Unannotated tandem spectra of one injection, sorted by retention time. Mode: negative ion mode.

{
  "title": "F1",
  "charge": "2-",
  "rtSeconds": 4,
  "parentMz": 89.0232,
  "mz_array": [89.023,77.777,77.753,77.786,77.740,77.746,77.801,77.797,77.733,105.231,77.728,77.762,78.538,93.489,76.594,95.178,68.691,78.799,52.453,65.946,56.790,85.687],
  "intensity_array": [1.00,0.18,0.17,0.13,0.10,0.07,0.06,0.05,0.05,0.05,0.05,0.05,0.04,0.04,0.04,0.04,0.04,0.04,0.04,0.04,0.03,0.03]
}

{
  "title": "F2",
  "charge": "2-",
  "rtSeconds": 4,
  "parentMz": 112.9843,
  "mz_array": [68.995,77.777,77.754,121.527,121.483,77.787,121.508,121.493,121.557,112.984,121.469,121.547],
  "intensity_array": [1.00,0.13,0.12,0.11,0.10,0.08,0.07,0.06,0.05,0.05,0.05,0.05]
}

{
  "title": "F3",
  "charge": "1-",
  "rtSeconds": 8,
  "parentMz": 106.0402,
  "mz_array": [77.778,106.040,77.783,77.758,77.769,77.752,77.764,77.792,77.734,77.730,65.013,77.722,73.422],
  "intensity_array": [1.00,0.88,0.66,0.65,0.47,0.47,0.47,0.43,0.34,0.23,0.22,0.21,0.19]
}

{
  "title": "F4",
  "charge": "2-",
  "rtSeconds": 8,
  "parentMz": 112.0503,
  "mz_array": [112.050,121.488,77.777,121.527,121.511,121.466,77.752,121.555,77.786,77.757,121.538,77.741,121.478,77.745,77.763,77.729,68.000,121.443,53.484,77.810,52.012,63.903],
  "intensity_array": [1.00,0.04,0.03,0.03,0.02,0.02,0.02,0.02,0.01,0.01,0.01,0.01,0.01,0.01,0.01,0.01,0.01,0.01,0.01,0.01,0.01,0.01]
}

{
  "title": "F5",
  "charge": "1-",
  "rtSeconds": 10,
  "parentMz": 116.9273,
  "mz_array": [116.927,99.925,107.953,84.022],
  "intensity_array": [1.00,0.54,0.03,0.03]
}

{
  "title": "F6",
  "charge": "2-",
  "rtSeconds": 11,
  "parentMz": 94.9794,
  "mz_array": [76.969,94.979,77.752,77.778],
  "intensity_array": [1.00,0.44,0.05,0.04]
}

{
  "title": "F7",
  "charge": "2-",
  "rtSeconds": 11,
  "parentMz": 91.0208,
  "mz_array": [74.990,93.000,91.021,59.966,75.961],
  "intensity_array": [1.00,0.74,0.16,0.12,0.05]
}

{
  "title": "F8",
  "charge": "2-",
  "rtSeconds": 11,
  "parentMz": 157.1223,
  "mz_array": [157.122,121.532,121.480,77.777,90.970,77.786,121.549,77.751,77.739,121.491,121.468,121.504,121.521,121.558,130.039,121.459,77.745,77.733,77.800,77.728,121.499,77.760,93.492,77.824,103.889,100.634,127.129,86.213],
  "intensity_array": [1.00,0.06,0.05,0.04,0.04,0.04,0.04,0.03,0.03,0.03,0.02,0.02,0.02,0.02,0.02,0.02,0.02,0.02,0.02,0.01,0.01,0.01,0.01,0.01,0.01,0.01,0.01,0.01]
}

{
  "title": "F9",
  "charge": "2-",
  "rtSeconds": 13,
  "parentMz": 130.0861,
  "mz_array": [130.086,121.530,77.776,121.489,77.756,77.788,121.506,121.551,77.742,121.516,121.462,77.732,121.443,121.471,81.653,149.201,62.549,85.695,77.724,121.599,147.927,138.263,51.895,77.771],
  "intensity_array": [1.00,0.67,0.60,0.51,0.42,0.38,0.38,0.29,0.26,0.16,0.15,0.15,0.11,0.11,0.10,0.10,0.10,0.10,0.10,0.10,0.09,0.09,0.09,0.08]
}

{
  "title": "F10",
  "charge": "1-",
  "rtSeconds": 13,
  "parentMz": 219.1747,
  "mz_array": [219.175,133.064,213.026,213.046,62.964,215.999,187.978],
  "intensity_array": [1.00,0.12,0.06,0.04,0.03,0.03,0.03]
}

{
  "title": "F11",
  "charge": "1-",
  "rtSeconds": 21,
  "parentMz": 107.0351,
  "mz_array": [65.013,107.035,66.009],
  "intensity_array": [1.00,0.79,0.14]
}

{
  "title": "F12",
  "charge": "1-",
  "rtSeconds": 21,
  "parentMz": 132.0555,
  "mz_array": [67.029,91.029,132.055,105.044,81.044,65.013],
  "intensity_array": [1.00,0.98,0.94,0.38,0.26,0.22]
}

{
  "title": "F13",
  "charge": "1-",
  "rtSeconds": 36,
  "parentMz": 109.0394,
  "mz_array": [67.029,109.039,50.002,82.029,68.013],
  "intensity_array": [1.00,0.31,0.15,0.14,0.13]
}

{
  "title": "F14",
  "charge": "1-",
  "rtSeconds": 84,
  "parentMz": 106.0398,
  "mz_array": [106.040,65.013,64.018,50.973,53.897],
  "intensity_array": [1.00,0.16,0.15,0.01,0.01]
}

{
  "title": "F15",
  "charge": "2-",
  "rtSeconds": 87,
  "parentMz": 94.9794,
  "mz_array": [76.969,94.979,77.777],
  "intensity_array": [1.00,0.37,0.04]
}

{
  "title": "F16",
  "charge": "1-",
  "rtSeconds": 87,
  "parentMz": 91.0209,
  "mz_array": [74.990,59.966,91.021,75.961,50.002],
  "intensity_array": [1.00,0.14,0.11,0.07,0.05]
}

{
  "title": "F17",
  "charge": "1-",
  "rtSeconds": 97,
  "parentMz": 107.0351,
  "mz_array": [65.013,107.035,66.008],
  "intensity_array": [1.00,0.90,0.11]
}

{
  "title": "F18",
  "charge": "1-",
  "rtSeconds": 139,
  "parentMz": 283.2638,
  "mz_array": [283.264,121.531,121.486,77.753,211.618,77.775,121.464,121.513,77.781,77.741,121.550,77.790,121.501,77.771,77.758,121.440,77.749,98.994],
  "intensity_array": [1.00,0.13,0.13,0.11,0.09,0.08,0.08,0.07,0.06,0.06,0.05,0.05,0.04,0.04,0.04,0.03,0.02,0.02]
}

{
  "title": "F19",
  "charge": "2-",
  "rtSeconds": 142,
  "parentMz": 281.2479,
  "mz_array": [281.248,121.485,77.776,121.534,211.651,121.513,77.752,77.787,121.554,121.501,77.757,121.460,77.740,77.731,77.765,77.744,77.782,77.798,121.477,88.294,230.584,77.760,109.827,121.597,114.254,121.443,77.772,126.056,54.024],
  "intensity_array": [1.00,0.12,0.10,0.09,0.08,0.07,0.07,0.07,0.05,0.04,0.04,0.04,0.03,0.03,0.03,0.03,0.02,0.02,0.02,0.02,0.02,0.02,0.02,0.02,0.02,0.02,0.02,0.02,0.02]
}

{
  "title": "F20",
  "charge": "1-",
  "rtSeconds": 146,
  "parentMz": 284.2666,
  "mz_array": [284.267,214.039,54.016,183.876],
  "intensity_array": [1.00,0.01,0.01,0.01]
}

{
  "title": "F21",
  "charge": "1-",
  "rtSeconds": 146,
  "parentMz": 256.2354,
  "mz_array": [256.236,210.753,216.070,110.147],
  "intensity_array": [1.00,0.08,0.02,0.01]
}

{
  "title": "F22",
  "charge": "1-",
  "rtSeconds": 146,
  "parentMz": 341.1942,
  "mz_array": [341.199,185.006,184.014,119.049,210.761,183.011,81.952,330.055,256.933,179.192,131.998],
  "intensity_array": [1.00,0.27,0.08,0.06,0.03,0.03,0.02,0.02,0.02,0.02,0.02]
}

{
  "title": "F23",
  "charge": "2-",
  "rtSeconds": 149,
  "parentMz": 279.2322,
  "mz_array": [279.232,121.485,77.754,121.508,121.537,77.781,77.790,77.742,121.554,121.462,211.701,211.679,121.519,121.477,121.496,77.775,121.527,77.760,77.738,77.771,77.749,77.731,93.488,77.766,105.437,214.024,216.067,55.022,166.574,72.785,58.311],
  "intensity_array": [1.00,0.05,0.04,0.04,0.04,0.04,0.03,0.03,0.03,0.03,0.03,0.02,0.02,0.02,0.02,0.02,0.02,0.02,0.01,0.01,0.01,0.01,0.01,0.01,0.01,0.01,0.01,0.01,0.01,0.01,0.01]
}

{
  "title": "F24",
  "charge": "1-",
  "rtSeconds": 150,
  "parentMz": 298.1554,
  "mz_array": [298.156,183.011,184.014,296.259,119.049,120.052,79.956,211.151,198.031,211.126,268.264,185.023],
  "intensity_array": [1.00,0.22,0.22,0.07,0.04,0.03,0.03,0.03,0.02,0.02,0.01,0.01]
}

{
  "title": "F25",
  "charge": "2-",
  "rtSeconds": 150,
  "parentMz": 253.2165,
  "mz_array": [253.217,121.533,77.753,121.511,77.779,121.482,77.744,121.465,121.556,212.202,77.790,212.225,121.492,121.523,77.758,77.730,77.774,93.493,77.739,121.499,121.547,77.798,248.598,237.745,160.771,179.703,65.459,145.768],
  "intensity_array": [1.00,0.12,0.11,0.09,0.08,0.08,0.07,0.07,0.05,0.05,0.04,0.04,0.04,0.04,0.04,0.04,0.03,0.03,0.03,0.03,0.03,0.02,0.02,0.02,0.02,0.02,0.02,0.02]
}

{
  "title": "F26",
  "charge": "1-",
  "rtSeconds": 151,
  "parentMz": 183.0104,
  "mz_array": [183.011,119.049,79.956,55.078],
  "intensity_array": [1.00,0.21,0.16,0.08]
}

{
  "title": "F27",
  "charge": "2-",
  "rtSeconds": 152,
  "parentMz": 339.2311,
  "mz_array": [183.011,119.049,79.956,197.027,163.112,121.532,77.779,121.512],
  "intensity_array": [1.00,0.22,0.08,0.07,0.06,0.05,0.05,0.04]
}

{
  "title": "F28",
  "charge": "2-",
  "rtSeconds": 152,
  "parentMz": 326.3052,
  "mz_array": [183.011,184.014,326.307,119.049,120.052,324.291,79.956,198.030,197.026,121.493,77.745,121.525],
  "intensity_array": [1.00,0.79,0.44,0.21,0.15,0.14,0.13,0.06,0.06,0.05,0.04,0.04]
}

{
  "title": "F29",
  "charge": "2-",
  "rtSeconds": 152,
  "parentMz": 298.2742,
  "mz_array": [298.275,184.014,183.011,296.259,119.049,121.490,120.052,210.774,121.532,77.781,79.956,77.745,268.264,77.760,121.555,121.509,77.793,77.754,121.542,121.526,77.773,197.027,198.030,121.463,77.787,121.473,170.004,77.750],
  "intensity_array": [1.00,0.56,0.48,0.31,0.11,0.10,0.09,0.08,0.08,0.07,0.07,0.05,0.05,0.05,0.05,0.04,0.04,0.04,0.04,0.03,0.03,0.03,0.03,0.03,0.03,0.03,0.02,0.02]
}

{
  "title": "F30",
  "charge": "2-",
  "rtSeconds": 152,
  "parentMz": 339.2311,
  "mz_array": [183.011,119.049,79.956,197.027,163.112],
  "intensity_array": [1.00,0.22,0.08,0.07,0.05]
}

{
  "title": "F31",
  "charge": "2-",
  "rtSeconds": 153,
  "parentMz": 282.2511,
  "mz_array": [282.251,121.530,77.755,77.780,77.791,121.509,121.493,121.483,211.631,121.467,121.551,77.742,121.541,77.786,77.734,77.747,121.560,77.813,77.720,121.395,77.801,190.375,121.323,91.965,93.493,53.272],
  "intensity_array": [1.00,0.10,0.10,0.08,0.06,0.06,0.06,0.06,0.06,0.05,0.05,0.04,0.03,0.03,0.03,0.03,0.02,0.02,0.02,0.02,0.02,0.02,0.02,0.02,0.02,0.01]
}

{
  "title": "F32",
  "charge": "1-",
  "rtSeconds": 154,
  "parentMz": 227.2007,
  "mz_array": [227.201,121.533,77.778,121.486,77.754,77.790,121.466,77.744,121.557,121.507,121.517,121.445,77.733,77.723,142.231,96.410,121.425,218.162],
  "intensity_array": [1.00,0.11,0.08,0.08,0.07,0.05,0.05,0.05,0.05,0.04,0.03,0.03,0.02,0.02,0.02,0.02,0.02,0.02]
}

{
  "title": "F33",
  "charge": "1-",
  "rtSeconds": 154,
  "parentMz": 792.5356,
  "mz_array": [486.083,301.806,486.002,486.229,671.061,364.758,689.988,274.176,262.845,112.094],
  "intensity_array": [1.00,0.92,0.86,0.65,0.63,0.53,0.52,0.49,0.45,0.43]
}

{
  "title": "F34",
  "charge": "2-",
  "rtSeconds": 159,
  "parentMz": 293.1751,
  "mz_array": [236.105,221.154,220.147,293.175,205.122,77.777,121.490,77.754,121.509,148.052,121.536,193.158,177.091,77.744,77.790,211.461,121.525,121.460,71.013,121.470,301.858,164.084,77.765],
  "intensity_array": [1.00,0.90,0.38,0.28,0.21,0.17,0.15,0.14,0.12,0.12,0.12,0.10,0.09,0.08,0.07,0.06,0.05,0.05,0.05,0.05,0.05,0.04,0.04]
}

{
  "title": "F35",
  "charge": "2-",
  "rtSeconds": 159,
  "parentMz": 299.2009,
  "mz_array": [299.201,185.006,297.262,121.528,77.777,77.754,121.483,77.744,77.790,121.464,121.554,121.494,184.014,77.759,121.504,121.514,77.784,212.149,77.734,119.049,93.493,121.444,77.716,98.636,245.106,266.348,139.585,121.595,64.116,77.798,182.277,118.017,125.209,153.360,162.724,66.723],
  "intensity_array": [1.00,0.07,0.05,0.04,0.04,0.04,0.03,0.02,0.02,0.02,0.02,0.02,0.01,0.01,0.01,0.01,0.01,0.01,0.01,0.01,0.01,0.01,0.01,0.01,0.01,0.01,0.01,0.01,0.01,0.01,0.01,0.01,0.01,0.01,0.01,0.01]
}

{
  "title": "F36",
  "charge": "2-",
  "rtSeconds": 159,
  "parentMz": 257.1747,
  "mz_array": [83.049,81.033,121.534,77.755,211.299,121.484,121.506,77.743,77.788,77.775,77.780,121.462,121.524,257.176,121.550,121.494],
  "intensity_array": [1.00,0.21,0.13,0.11,0.10,0.09,0.08,0.08,0.07,0.07,0.07,0.06,0.05,0.05,0.04,0.04]
}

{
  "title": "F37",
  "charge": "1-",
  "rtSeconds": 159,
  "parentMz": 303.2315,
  "mz_array": [303.233,216.165,200.020],
  "intensity_array": [1.00,0.02,0.02]
}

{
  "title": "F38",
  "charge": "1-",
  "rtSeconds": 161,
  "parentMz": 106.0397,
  "mz_array": [106.040,65.013,64.018,80.907,86.978,84.989],
  "intensity_array": [1.00,0.16,0.16,0.01,0.01,0.01]
}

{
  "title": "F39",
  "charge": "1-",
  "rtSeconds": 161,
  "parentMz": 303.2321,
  "mz_array": [303.232,50.060,88.057,275.112,106.882],
  "intensity_array": [1.00,0.01,0.01,0.01,0.01]
}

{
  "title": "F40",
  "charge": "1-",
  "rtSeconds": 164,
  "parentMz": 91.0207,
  "mz_array": [74.990,59.966,91.021,75.961,50.002],
  "intensity_array": [1.00,0.14,0.08,0.07,0.05]
}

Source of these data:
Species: Homo sapiens
MS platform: Thermo Q Exactive HF hybrid Orbitrap
Treatment: vehicle (PBS)
Material: cultured PDAC cells
Sample: chromatography: HILIC; WatersTM CSH-C18 (2.1 x100 mm, 1.7 μm)
Title: Targeting Pancreatic Cancer Metabolic Dependencies through Glutamine Antagonism (Lipidomics-human)
Repository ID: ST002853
